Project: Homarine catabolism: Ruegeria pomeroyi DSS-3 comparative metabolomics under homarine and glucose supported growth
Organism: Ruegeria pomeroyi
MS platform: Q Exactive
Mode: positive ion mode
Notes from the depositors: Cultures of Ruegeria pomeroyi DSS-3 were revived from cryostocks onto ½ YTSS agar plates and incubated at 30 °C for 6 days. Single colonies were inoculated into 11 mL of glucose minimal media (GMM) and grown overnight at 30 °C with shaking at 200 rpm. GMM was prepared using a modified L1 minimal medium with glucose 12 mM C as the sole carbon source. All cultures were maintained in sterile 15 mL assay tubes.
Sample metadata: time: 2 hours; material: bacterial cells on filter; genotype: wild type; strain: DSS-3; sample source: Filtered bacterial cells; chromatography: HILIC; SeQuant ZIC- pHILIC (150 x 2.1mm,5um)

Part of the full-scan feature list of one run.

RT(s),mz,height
653,188.0554,1.5e5
653,250.0511,9.1e4
653,144.0656,5.0e4
653,226.0111,4.4e4
653,356.0799,2.8e4
653,443.1070,2.4e4
653,174.0874,2.2e4
653,160.0604,6.6e4
653,161.0921,3.8e4
653,170.0449,3.2e4
653,419.0672,3.0e4
653,277.1394,2.8e4
653,188.0294,2.7e4
654,142.0499,5.3e4
654,441.0495,3.5e4
655,244.0792,6.0e4
655,271.0925,3.2e4
655,216.0665,2.1e4
655,311.1237,1.9e4
655,97.0289,1.6e4
656,365.1054,6.3e4
656,205.0819,2.5e4
656,219.0976,1.7e4
657,360.1498,1.7e4
657,401.8874,1.6e4
658,63.0642,2.5e4
659,281.0299,1.8e4
660,100.0874,1.8e4
661,137.0376,5.0e4
661,179.0352,2.0e4
662,162.0761,9.8e4
662,134.0189,4.7e4
662,168.0323,3.7e4
662,210.9978,2.8e4
662,120.0908,2.1e4
663,134.1004,1.2e5
663,171.0512,6.0e4
663,122.0715,3.0e4
663,139.0917,2.7e4
663,120.0779,2.6e4
663,124.0415,2.5e4
663,160.0969,1.8e4
664,131.0817,7.9e4
664,207.0143,5.8e4
664,159.1129,1.7e4
665,152.0318,1.1e5
665,161.1285,5.1e4
665,229.1992,4.2e4
665,359.0910,3.1e4
665,138.9688,2.9e4
666,337.1091,4.0e4
666,213.0222,3.0e4
667,225.0537,1.6e5
667,177.0547,1.1e5
667,116.0457,7.8e4
667,112.0397,6.1e4
667,392.2877,4.1e4
667,193.0584,3.8e4
667,165.0678,3.3e4
667,92.0681,3.1e4
667,315.3006,2.9e4
667,168.1211,2.0e4
667,315.1272,7.1e4
667,293.1455,5.7e4
667,152.1009,4.5e4
667,112.0621,4.2e4
667,376.0408,3.7e4
667,125.0381,3.5e4
667,392.0342,3.2e4
667,153.0738,3.1e4
667,180.1210,3.0e4
667,147.5411,2.9e4
667,521.1072,2.9e4
667,146.6139,2.7e4
668,155.0426,7.7e4
668,141.0470,7.3e4
668,205.1295,6.7e4
668,164.1009,5.8e4
668,355.0607,5.1e4
669,102.0554,1.7e5
669,85.0766,4.5e4
669,140.0373,3.5e4
669,84.0580,2.6e4
669,286.2488,2.1e4
670,131.0472,8.4e4
670,397.0193,6.7e4
670,448.0295,4.6e4
670,474.9968,4.0e4
670,509.0104,3.7e4
670,102.0343,3.4e4
670,222.1124,3.0e4
670,123.9723,1.9e4
671,453.0150,1.4e5
671,370.0524,1.2e5
671,134.0813,3.5e4
671,391.0115,3.4e4
671,384.3586,2.2e4
671,530.9918,2.1e4
671,106.0752,1.9e4
672,426.0476,1.0e5
